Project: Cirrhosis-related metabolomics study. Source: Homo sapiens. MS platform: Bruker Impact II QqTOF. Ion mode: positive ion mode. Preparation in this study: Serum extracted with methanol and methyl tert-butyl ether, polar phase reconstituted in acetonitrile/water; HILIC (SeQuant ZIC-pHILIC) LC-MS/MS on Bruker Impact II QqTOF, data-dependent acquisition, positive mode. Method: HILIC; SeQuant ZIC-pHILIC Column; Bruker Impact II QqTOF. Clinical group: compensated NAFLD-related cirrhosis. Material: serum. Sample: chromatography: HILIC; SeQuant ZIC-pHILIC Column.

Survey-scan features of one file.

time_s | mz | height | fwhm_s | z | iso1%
1101 | 436.930 | 1.0e3 | 30 | - | -
1101 | 714.889 | 9.6e2 | 20 | - | -
1101 | 566.896 | 9.3e2 | 18 | - | -
1101 | 648.894 | 9.2e2 | 14 | - | -
1101 | 400.930 | 7.9e2 | 26 | - | -
1101 | 498.908 | 7.5e2 | 21 | - | -
1101 | 744.875 | 7.3e2 | 11 | - | -
1101 | 272.922 | 6.7e2 | 27 | - | -
1101 | 878.894 | 6.7e2 | 11 | - | -
1104 | 646.901 | 1.8e3 | 22 | - | -
1104 | 318.926 | 1.6e3 | 23 | - | -
1104 | 482.893 | 1.5e3 | 25 | - | -
1104 | 236.922 | 1.2e3 | 21 | - | -
1104 | 414.904 | 1.2e3 | 25 | - | -
1104 | 468.917 | 8.4e2 | 24 | - | -
1104 | 676.894 | 8.4e2 | 15 | - | -
1104 | 304.910 | 7.4e2 | 21 | - | -
1104 | 662.872 | 6.1e2 | 20 | - | -
1104 | 812.869 | 4.9e2 | 12 | - | -
1104 | 618.908 | 4.6e2 | 16 | - | -
1106 | 550.882 | 1.3e3 | 20 | - | -
1106 | 332.901 | 1.2e3 | 25 | - | -
1106 | 594.884 | 7.2e2 | 17 | - | -
1106 | 317.930 | 6.6e2 | 22 | - | -
1106 | 552.880 | 6.2e2 | 9 | - | -
1106 | 484.888 | 5.4e2 | 15 | - | -
1109 | 156.048 | 2.4e3 | 57 | - | -
1109 | 384.915 | 1.3e3 | 26 | - | -
1109 | 468.879 | 8.8e2 | 17 | - | -
1109 | 452.903 | 1.1e3 | 23 | - | -
1109 | 520.889 | 5.8e2 | 12 | - | -
1109 | 618.865 | 5.5e2 | 11 | - | -
1109 | 140.074 | 4.7e2 | 21 | - | -
1110 | 302.912 | 2.6e3 | 27 | - | -
1110 | 648.856 | 6.8e2 | 11 | - | -
1110 | 468.874 | 6.2e2 | 17 | - | -
1111 | 204.934 | 1.8e3 | 29 | - | -
1111 | 318.887 | 9.3e2 | 17 | - | -
1111 | 536.865 | 5.2e2 | 17 | - | -
1111 | 220.908 | 1.5e3 | 15 | - | -
1111 | 334.901 | 5.1e2 | 4 | - | -
1113 | 124.928 | 1.1e3 | 29 | - | -
1113 | 157.023 | 7.8e2 | 4 | - | -
1114 | 112.900 | 4.0e2 | 9 | - | -
1114 | 496.906 | 7.0e2 | 4 | - | -
1116 | 414.907 | 5.3e2 | 4 | - | -
1119 | 466.917 | 6.2e2 | 3 | - | -
1121 | 175.124 | 4.8e2 | 4 | - | -
1123 | 246.212 | 6.8e2 | 12 | - | -
1123 | 175.033 | 4.3e2 | 8 | - | -
1126 | 302.910 | 3.7e2 | 3 | - | -
1128 | 82.030 | 8.7e2 | 16 | - | -
1129 | 204.933 | 5.3e2 | 3 | - | -
1130 | 173.991 | 8.6e2 | 2 | - | -
1133 | 106.955 | 5.1e2 | 2 | - | -
1133 | 315.238 | 4.2e2 | 5 | - | -
1133 | 277.020 | 4.3e2 | 2 | - | -
1135 | 246.212 | 1.1e3 | 8 | - | -
1137 | 217.045 | 5.3e2 | 5 | - | -
1139 | 277.021 | 5.4e2 | 7 | - | -
1140 | 315.239 | 5.2e2 | 6 | - | -
1141 | 175.033 | 6.3e2 | 20 | - | -
1141 | 159.002 | 4.6e2 | 5 | - | -
1147 | 132.107 | 4.6e2 | 3 | - | -
1149 | 315.237 | 5.4e2 | 7 | - | -
1149 | 82.030 | 9.2e2 | 25 | - | -
1153 | 187.001 | 4.9e2 | 4 | - | -
1153 | 159.002 | 5.9e2 | 3 | - | -
1156 | 177.013 | 5.1e2 | 7 | - | -
1156 | 315.240 | 6.6e2 | 4 | - | -
1159 | 217.044 | 5.1e2 | 5 | - | -
1160 | 159.002 | 5.0e2 | 5 | - | -
1160 | 311.207 | 7.9e2 | 46 | - | -
1161 | 125.076 | 5.0e2 | 4 | - | -
1161 | 175.034 | 4.8e2 | 3 | - | -
1163 | 157.023 | 8.6e2 | 10 | - | -
1163 | 315.239 | 6.2e2 | 6 | - | -
1163 | 173.991 | 6.9e2 | 34 | - | -
1169 | 315.241 | 5.4e2 | 1 | - | -
1170 | 187.002 | 4.4e2 | 2 | - | -
1170 | 140.074 | 1.0e3 | 34 | - | -
1172 | 175.033 | 5.7e2 | 10 | - | -
1172 | 132.107 | 5.4e2 | 3 | - | -
1176 | 217.045 | 5.9e2 | 6 | - | -
1178 | 315.239 | 6.1e2 | 10 | - | -
1179 | 132.107 | 5.3e2 | 4 | - | -
1180 | 128.959 | 4.1e2 | 3 | - | -
1182 | 173.991 | 7.9e2 | 22 | - | -
1184 | 116.992 | 4.0e2 | 4 | - | -
1187 | 177.013 | 4.8e2 | 6 | - | -
1188 | 125.076 | 5.6e2 | 16 | - | -
1189 | 277.021 | 6.3e2 | 6 | - | -
1189 | 305.974 | 5.4e2 | 5 | - | -
1190 | 311.208 | 8.5e2 | 23 | - | -
1191 | 132.107 | 5.0e2 | 7 | - | -
1191 | 125.076 | 3.9e2 | 5 | - | -
1193 | 217.045 | 6.8e2 | 11 | - | -
1194 | 175.034 | 8.5e2 | 25 | - | -
1195 | 159.002 | 4.2e2 | 3 | - | -
1195 | 305.973 | 4.7e2 | 5 | - | -
